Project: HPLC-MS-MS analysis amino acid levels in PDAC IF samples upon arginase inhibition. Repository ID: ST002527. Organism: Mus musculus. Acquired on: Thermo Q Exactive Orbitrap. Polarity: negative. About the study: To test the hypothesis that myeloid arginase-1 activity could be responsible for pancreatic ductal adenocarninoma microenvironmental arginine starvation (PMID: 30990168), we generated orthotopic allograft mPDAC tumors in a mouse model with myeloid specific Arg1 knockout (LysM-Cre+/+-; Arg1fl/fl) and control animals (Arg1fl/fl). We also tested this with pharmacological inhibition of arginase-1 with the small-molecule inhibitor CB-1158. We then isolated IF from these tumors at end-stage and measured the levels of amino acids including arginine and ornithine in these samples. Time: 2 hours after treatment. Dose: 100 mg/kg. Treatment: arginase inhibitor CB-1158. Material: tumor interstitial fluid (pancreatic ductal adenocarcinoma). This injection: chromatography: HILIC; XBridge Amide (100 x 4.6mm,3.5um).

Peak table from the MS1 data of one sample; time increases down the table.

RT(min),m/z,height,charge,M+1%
7.63,187.0225,6.3e4,-,-
7.63,127.8975,5.8e4,-,-
7.66,89.0151,3.7e5,-,-
7.66,349.1258,2.2e5,-,-
7.66,141.0114,9.9e4,-,-
7.66,280.0673,9.2e4,-,-
7.66,213.0437,7.8e4,-,-
7.66,243.1351,6.0e4,-,-
7.66,158.9951,5.4e4,-,-
7.66,140.9718,3.6e4,-,-
7.68,208.1191,4.5e5,-,-
7.68,125.0012,2.0e5,-,-
7.68,198.0902,1.6e5,-,-
7.68,134.9436,1.1e5,-,-
7.68,201.9680,6.8e4,-,-
7.68,200.0874,4.4e4,-,-
7.68,145.0871,3.7e4,-,-
7.68,140.0353,3.6e4,-,-
7.68,141.0626,3.4e4,-,-
7.70,302.0519,8.1e5,1,9
7.70,320.0627,7.9e5,1,12
7.70,89.0554,5.2e5,-,-
7.70,210.0385,2.1e5,-,-
7.70,223.0201,1.5e5,-,-
7.70,185.9942,1.2e5,-,-
7.70,127.0513,1.1e5,-,-
7.70,202.1086,1.1e5,-,-
7.70,141.0228,1.1e5,-,-
7.70,262.1296,1.1e5,-,-
7.70,353.2149,1.0e5,-,-
7.70,167.8778,1.0e5,-,-
7.70,220.9962,4.5e4,-,-
7.70,282.0551,4.4e4,-,-
7.70,141.0785,3.6e4,-,-
7.70,102.0276,3.3e4,-,-
7.72,146.0823,7.0e5,-,-
7.72,308.0988,4.9e5,-,-
7.72,365.1206,3.9e5,-,-
7.72,288.0708,3.0e5,-,-
7.72,227.0593,2.4e5,-,-
7.72,266.0701,2.4e5,-,-
7.72,163.0613,2.3e5,-,-
7.72,272.0969,2.0e5,-,-
7.72,204.0884,2.0e5,-,-
7.72,319.0786,1.9e5,-,-
7.72,224.0233,1.3e5,-,-
7.72,158.1187,1.3e5,-,-
7.72,278.0436,1.3e5,-,-
7.72,326.1102,1.3e5,-,-
7.72,257.0779,1.2e5,-,-
7.72,262.0697,1.2e5,-,-
7.72,264.0266,1.2e5,-,-
7.72,286.0821,9.6e4,-,-
7.72,238.9941,9.1e4,-,-
7.72,329.1706,8.4e4,-,-
7.72,252.1454,6.7e4,-,-
7.72,317.0629,6.1e4,-,-
7.72,234.9757,6.0e4,-,-
7.72,248.0527,5.8e4,-,-
7.72,92.0477,5.5e4,-,-
7.72,144.0455,5.2e4,-,-
7.72,218.0673,4.2e4,-,-
7.72,139.0514,4.2e4,-,-
7.72,254.9678,4.1e4,-,-
7.72,158.0459,3.7e4,-,-
7.72,191.0391,3.6e4,-,-
7.75,96.9696,7.5e5,-,-
7.75,164.0121,4.3e5,-,-
7.75,187.0726,3.8e5,-,-
7.75,171.0665,3.5e5,1,21
7.75,217.1081,3.2e5,-,-
7.75,83.0255,2.7e5,-,-
7.75,98.9667,2.6e5,-,-
7.75,198.0748,2.5e5,-,-
7.75,128.0411,2.4e5,-,-
7.75,189.0407,2.3e5,-,-
7.75,236.0775,2.2e5,-,-
7.75,214.0488,1.9e5,-,-
7.75,135.0314,1.8e5,-,-
7.75,129.0325,1.6e5,-,-
7.75,79.9568,1.3e5,-,-
7.75,203.0675,1.3e5,-,-
7.75,226.0706,8.7e4,-,-
7.75,302.0009,8.1e4,-,-
7.75,128.0428,7.7e4,-,-
7.75,297.2437,7.5e4,-,-
7.75,176.0429,7.3e4,-,-
7.77,187.0977,8.6e5,1,13
7.77,189.0906,7.2e5,-,-
7.77,361.0926,6.5e5,-,-
7.77,201.0257,3.7e5,1,11
7.77,181.9661,2.5e5,-,-
7.77,197.9399,2.2e5,-,-
7.77,220.0625,1.6e5,-,-
7.77,89.4181,1.3e5,-,-
7.77,88.6339,1.3e5,-,-
7.77,127.9814,1.2e5,-,-
7.77,212.0595,9.9e4,-,-
7.77,138.9876,9.5e4,-,-
7.77,192.0982,8.6e4,-,-
7.77,192.0338,7.6e4,-,-
7.77,337.0905,7.5e4,-,-
7.77,254.1067,7.0e4,-,-
7.77,218.0734,6.5e4,-,-
7.77,251.9950,5.6e4,-,-
7.77,156.0053,4.6e4,-,-
7.77,299.0733,4.2e4,-,-
7.79,124.0009,5.9e5,-,-
7.79,352.1222,3.3e5,-,-
7.79,297.9729,2.0e5,-,-
7.79,134.0283,1.8e5,-,-
7.79,117.0690,1.3e5,-,-
7.79,166.0293,1.2e5,-,-
7.79,124.6518,1.2e5,-,-
7.79,88.6351,1.2e5,-,-
7.79,120.0788,8.6e4,-,-
7.82,196.0727,1.3e5,-,-
7.84,123.3670,2.7e5,-,-
7.84,124.6536,2.7e5,-,-
7.84,116.0752,2.0e5,-,-
7.84,281.9967,1.9e5,-,-
7.84,116.1056,1.3e5,-,-
7.84,304.0345,8.7e4,-,-
7.84,81.9533,8.0e4,-,-
7.84,80.9654,7.3e4,-,-
7.84,157.0870,6.3e4,-,-
7.84,105.0456,5.2e4,-,-
7.87,173.0568,1.6e5,-,-
7.87,191.9949,1.2e5,-,-
7.87,123.7235,1.2e5,-,-
7.87,193.0355,8.5e4,-,-
7.87,315.0506,7.8e4,-,-
7.87,313.0349,5.8e4,-,-
7.89,287.0521,9.3e5,1,11
7.89,271.0040,9.1e5,-,-
7.89,499.0517,2.3e5,-,-
7.89,253.0930,2.2e5,-,-
7.89,334.0820,2.0e5,-,-
7.89,193.0717,1.3e5,-,-
7.89,124.6555,1.2e5,-,-
7.89,254.0340,1.0e5,-,-
7.89,124.2912,9.6e4,-,-
7.89,346.9904,9.5e4,-,-
7.89,132.0303,8.8e4,-,-
7.89,411.9937,8.7e4,-,-
7.89,123.7198,7.4e4,-,-
7.89,62.2569,5.7e4,-,-
7.89,95.0250,5.1e4,-,-
7.89,449.9489,4.9e4,-,-
7.89,83.0507,3.0e4,-,-
7.89,82.9721,2.9e4,-,-
7.91,187.0421,3.0e5,-,-
7.91,106.9808,2.0e5,-,-
7.91,163.0250,2.0e5,-,-
7.91,374.0371,2.0e5,-,-
7.91,181.0290,1.8e5,-,-
7.91,250.0199,1.6e5,-,-
7.91,112.0235,8.1e4,-,-
7.91,396.0196,6.0e4,-,-
7.91,63.9618,5.3e4,-,-
7.91,317.0382,4.5e4,-,-
7.94,206.0105,9.3e5,-,-
7.94,221.9845,7.3e5,-,-
7.94,123.9915,5.9e5,-,-
7.94,124.0225,4.5e5,-,-
7.94,139.0513,9.1e4,-,-
7.94,272.9997,8.7e4,-,-
7.94,207.9688,7.9e4,-,-
7.94,124.2919,7.6e4,-,-
7.94,158.9391,6.6e4,-,-
7.96,306.0867,7.1e5,1,9
7.96,124.0175,2.9e5,-,-
7.96,124.0463,2.9e5,-,-
7.96,119.9764,2.3e5,-,-
7.96,325.0950,1.5e5,-,-
7.96,297.0465,1.2e5,-,-
7.96,259.1300,1.1e5,-,-
7.96,134.9717,8.1e4,-,-
7.96,116.9347,5.1e4,-,-
7.96,120.0208,5.0e4,-,-
7.98,316.0347,5.5e5,-,-
7.98,173.0820,4.8e5,-,-
7.98,92.0346,2.3e5,-,-
7.98,174.0407,1.5e5,-,-
7.98,135.9710,1.1e5,-,-
7.98,323.0795,1.1e5,-,-
7.98,203.0827,8.5e4,-,-
7.98,119.0729,7.4e4,-,-
7.98,223.9820,6.3e4,-,-
8.01,327.0572,8.7e5,1,12
8.01,128.0717,4.9e5,-,-
8.01,281.0515,4.3e5,1,10
8.01,311.0622,3.7e5,-,-
8.01,298.0239,3.1e5,-,-
8.01,351.0573,2.0e5,-,-
8.01,317.1089,1.6e5,-,-
8.01,271.1035,1.1e5,-,-
8.01,125.9002,1.0e5,-,-
8.01,212.0331,1.0e5,-,-
8.01,280.0674,9.3e4,-,-
